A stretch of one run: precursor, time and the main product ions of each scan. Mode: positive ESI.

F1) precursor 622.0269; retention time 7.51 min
622.031:999;618.454:245;619.458:157;
540.012:122;619.555:100;289.947:98;
145.120:93;620.418:84;187.106:80;
133.096:71;287.198:66;239.151:62;
213.223:61;101.058:60;203.059:60;
401.207:58;620.522:57;228.907:57;
503.362:56;293.190:55;469.323:54;
437.299:53;441.308:53;143.106:52;
362.866:51;373.964:51;393.965:50;
301.221:47;545.406:47;580.983:47;
254.920:46;509.331:46;317.255:46;
371.968:45;439.219:44;208.966:44

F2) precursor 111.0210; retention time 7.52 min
99.514:999;100.512:261;84.000:252

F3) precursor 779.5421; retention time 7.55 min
779.547:999;777.541:48;776.612:19;
775.593:18;192.118:17;736.033:17;
321.243:16;222.154:15;539.364:15;
716.998:14;740.439:14;428.329:14;
723.426:13;777.169:13;719.484:12;
241.142:12;291.218:12;573.306:12;
408.298:12;495.355:12;694.455:12;
191.000:11;702.587:11;233.178:11;
313.213:11;691.397:11;693.991:10;
776.481:10;287.116:10;478.662:10;
507.309:10;581.397:10;712.405:10;
323.265:10;485.363:10;678.954:10

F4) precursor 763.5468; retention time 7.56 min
763.551:999;761.554:44;761.526:41;
623.915:28;635.445:28;738.469:28;
760.506:27;125.133:26;221.162:26;
307.222:26;345.053:25;301.159:23;
177.133:22;347.126:22;296.220:22;
631.423:20;185.186:19;229.212:19;
443.301:19;441.377:18;621.393:18;
541.408:18;760.987:18;439.358:17;
461.199:17;726.438:17;760.887:16;
760.604:16;297.159:16;719.402:16;
677.591:15;463.278:14;695.455:14;
686.912:12;471.364:12;558.386:12

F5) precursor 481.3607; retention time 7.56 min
481.364:999;479.349:279;281.050:207;
313.145:176;440.499:176;443.243:171;
252.240:150;309.127:148;225.047:146;
149.141:141;107.071:140;272.263:131;
93.063:128;441.367:128;291.087:126;
195.138:125;273.190:125;309.293:117;
317.095:99;205.124:95;197.230:94;
277.164:94;195.123:89;163.134:87;
357.131:85;429.379:72;221.035:71;
421.243:71;478.291:59;359.031:56;
341.122:38;194.218:31

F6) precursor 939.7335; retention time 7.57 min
481.366:999;522.394:249;482.362:195;
499.372:130;483.384:108;523.395:74;
466.802:65;177.125:52;367.222:51;
479.317:48;879.038:47;672.427:45;
802.456:45;763.562:43;483.330:42;
524.384:42;695.966:42;621.267:40;
694.433:39;463.272:38;937.595:38;
463.314:37;477.336:37;879.907:37;
495.337:37;481.427:36;509.729:36;
937.666:35;500.392:35;583.882:35;
917.895:35;405.900:34;537.258:33;
617.891:32;694.465:32;232.209:31

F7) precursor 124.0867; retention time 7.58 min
124.090:999;81.939:105;115.968:64

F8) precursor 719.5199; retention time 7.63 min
719.526:999;215.196:56;717.473:42;
524.342:33;581.369:31;716.557:31;
529.281:30;85.099:29;699.540:27;
128.154:27;443.009:24;133.087:23;
451.223:22;564.406:22;620.423:22;
715.598:22;657.910:21;182.888:21;
134.093:21;514.371:21;248.099:20;
716.461:20;131.106:19;297.286:19;
547.161:19;419.013:18;279.180:17;
640.177:17;197.165:16;438.001:16;
439.319:16;506.318:16;407.309:15;
693.330:15;411.253:15;340.232:15

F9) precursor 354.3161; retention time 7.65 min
354.316:999;331.303:260;313.295:214;
332.307:190;113.076:147;295.280:70;
111.065:64;331.267:56;99.063:55;
147.086:51;95.015:49;349.334:46;
228.101:42;297.273:39;112.064:38;
145.101:38;352.365:38;140.085:37;
272.895:35;277.120:34;129.074:33;
156.126:31;252.274:31;116.971:30;
295.872:29;158.994:27;349.310:27;
128.093:26;352.281:24;161.093:22;
314.289:22;352.319:21;332.178:21;
313.100:21;333.304:20;335.292:18

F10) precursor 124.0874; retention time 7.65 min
124.087:999;123.092:154;124.040:67

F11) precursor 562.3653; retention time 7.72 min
562.363:999;559.126:480;220.140:241;
228.143:220;101.060:185;560.140:174;
520.793:160;273.244:157;244.235:155;
213.108:153;175.133:146;265.165:141;
191.127:139;559.415:137;371.264:135;
407.908:135;525.026:135;459.330:134;
177.108:125;560.528:116;331.234:114;
415.211:114;209.025:106;298.804:102;
453.143:102;403.244:97;524.130:97

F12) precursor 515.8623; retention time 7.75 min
89.060:999;507.856:798;133.087:457;
421.234:450;144.084:406;245.133:395;
217.925:373;417.057:362;154.101:351;
229.213:344;371.077:318;226.233:315;
228.129:315;494.877:307;103.072:285;
494.943:285;513.355:282;443.299:271;
433.751:263;177.114:260;276.162:241;
475.310:234;215.184:223;433.970:223;
385.971:216;317.189:212

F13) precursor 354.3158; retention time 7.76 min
354.319:999;331.301:696;313.294:246;
332.306:145;295.284:103;111.117:98;
103.059:89;125.078:78;247.207:75;
254.848:71;135.115:68;228.109:62;
336.306:61;165.169:61;268.256:60;
279.248:60;140.089:52;117.077:47;
352.260:46;112.061:44;298.184:42;
314.302:39;331.206:18

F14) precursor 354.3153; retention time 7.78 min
354.318:999;331.302:590;295.282:176;
313.296:159;332.306:150;99.062:103;
101.043:85;85.101:77;241.278:74;
275.237:60;177.166:52;207.112:52;
239.219:48;137.132:44;117.075:43;
226.108:42;317.207:42;314.297:42;
262.222:41;310.346:39;115.060:37;
228.118:35;187.137:22;332.274:22;
229.194:21;97.048:21;214.076:15

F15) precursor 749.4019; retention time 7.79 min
749.408:999;629.466:104;747.547:82;
605.809:60;747.412:59;681.146:56;
670.520:54;630.464:52;484.334:47;
194.866:45;140.071:41;335.212:40;
717.504:39;427.208:37;273.242:36;
207.172:36;671.944:36;586.435:35;
175.107:35;568.374:35;669.518:35;
254.811:34;228.117:33;356.222:33;
730.714:33;133.089:30;177.113:30;
259.226:30;327.136:30;618.975:30;
664.461:29;541.403:28;441.309:27;
632.282:27;418.788:26;359.062:24

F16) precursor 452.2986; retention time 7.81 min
452.301:999;329.693:342;345.259:228;
267.178:221;161.118:211;275.270:204;
313.329:192;103.077:189;441.812:175;
392.264:141;407.329:129;419.232:129;
430.821:126;117.090:124;354.723:85;
341.132:61;349.106:44

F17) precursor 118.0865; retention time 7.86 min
118.087:999;118.122:172;117.957:122

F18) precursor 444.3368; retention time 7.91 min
117.092:999;175.132:404;233.170:189;
173.152:187;207.139:179;349.264:176;
231.194:157;218.184:149;291.220:142;
232.211:137;330.902:131;147.117:130;
175.155:128;115.076:125;292.213:123;
85.101:120;385.343:120;115.113:117;
125.136:113;176.134:110;326.845:107;
176.166:105;384.299:105;133.085:104;
99.079:102;308.042:102;234.180:101;
89.058:99;414.316:99;157.123:93;
442.374:91;252.128:88;350.262:86;
406.816:82;444.334:72;347.239:70

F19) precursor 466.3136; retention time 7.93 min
466.319:999;228.124:380;337.219:300;
136.076:245;273.168:195;174.159:187;
139.163:173;118.095:166;387.167:163;
405.365:151;143.108:146;268.170:146;
401.774:142;447.358:130;448.357:118;
463.342:82;307.094:67;276.855:65;
197.050:43;335.127:43;422.929:43

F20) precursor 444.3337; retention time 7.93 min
117.094:999;175.131:928;115.113:548;
173.156:410;426.315:385;347.027:364;
259.107:351;277.944:330;323.139:322;
226.956:297;242.849:280;425.310:272;
349.260:222;234.176:209;173.110:196;
401.761:180;295.990:167;385.228:159;
288.069:130;349.162:75

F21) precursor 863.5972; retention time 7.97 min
863.597:999;859.583:587;861.566:546;
617.811:534;143.105:529;860.570:459;
831.545:424;340.784:418;115.079:407;
362.894:407;282.818:401;376.709:389;
607.387:343;806.678:337;860.616:337;
791.443:331;811.606:331;228.123:325;
859.514:314;825.168:302;790.453:256;
775.555:244;680.967:226;830.108:215;
675.023:168;726.309:163;818.988:145;
403.915:139;303.196:134;519.856:110;
352.878:105

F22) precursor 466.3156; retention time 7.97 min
466.323:999;98.987:285;422.785:285;
399.359:276;463.361:270;242.260:245;
297.929:215;437.306:197;228.119:185;
346.223:179;413.297:173;192.013:133;
162.893:54;197.224:54;385.806:51

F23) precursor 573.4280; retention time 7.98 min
573.433:999;337.683:34;219.121:29;
524.834:26;133.086:24;455.942:23;
176.102:22;101.096:22;165.169:22;
556.346:22;493.404:21;489.218:20;
125.130:20;430.090:19;89.062:18;
229.143:17;342.038:15;571.480:14;
452.737:13;465.265:12;448.309:11;
569.320:11;387.989:10;509.075:10;
494.391:7;397.847:6;422.727:6

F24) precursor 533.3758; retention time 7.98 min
533.382:999;530.412:156;531.411:55;
115.078:38;531.367:36;157.125:32;
251.125:29;492.296:27;255.714:26;
243.234:25;410.156:25;503.303:24;
473.283:23;257.157:23;407.243:19;
99.076:18;101.079:18;516.355:18;
525.317:18;460.713:18;287.256:17;
228.124:17;297.297:16;531.269:14;
531.460:8;271.142:7;140.827:6

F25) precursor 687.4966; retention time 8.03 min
687.500:999;685.969:42;228.118:27;
685.497:25;353.286:23;684.132:20;
649.496:19;685.458:19;546.348:19;
491.290:19;588.025:19;133.081:18;
243.124:15;684.899:14;469.330:13;
215.127:12;481.358:12;684.405:11;
639.474:10;308.161:10;447.289:10;
586.840:10;639.388:10;312.173:9;
229.223:9;411.081:9;684.503:9;
230.122:9;429.288:9;645.982:9;
387.225:9;471.663:9;329.103:8;
314.749:8;391.199:8;685.309:8

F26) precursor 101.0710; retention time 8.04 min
101.073:999

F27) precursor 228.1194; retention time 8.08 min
203.642:999;114.088:766;134.665:175

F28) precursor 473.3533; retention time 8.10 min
175.135:999;173.153:663;115.113:661;
117.090:474;233.172:379;433.304:210;
116.117:189;107.087:181;174.154:164;
118.100:159;291.210:150;160.139:145;
176.136:145;465.330:141;166.084:140;
158.115:126;426.314:124;303.121:119;
172.113:118;286.997:109;431.232:104;
167.036:94;453.175:90;233.203:87;
332.168:70;312.674:34;437.910:34;
109.998:31

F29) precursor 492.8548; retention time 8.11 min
173.153:999;115.111:591;492.862:403;
228.122:311;272.186:248;347.289:238;
342.953:225;122.882:209;317.191:207;
219.158:183;379.984:183;443.292:175;
411.902:173;289.239:167;345.238:167;
116.118:160;115.135:157;273.069:154;
489.432:154;331.213:146;397.333:146;
398.330:146

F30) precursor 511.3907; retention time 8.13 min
207.022:999;267.234:747;472.433:686;
278.801:617;304.975:565;509.345:565;
353.774:556;509.049:547;255.925:530;
259.986:486;456.052:461;353.294:452;
509.375:382;374.987:304;265.892:235;
506.543:226;230.009:191;126.166:156;
484.810:156;489.398:156

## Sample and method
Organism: Homo sapiens
MS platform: maXis
Preparation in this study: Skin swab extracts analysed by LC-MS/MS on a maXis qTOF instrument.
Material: skin swab extract
Study: skin swabs
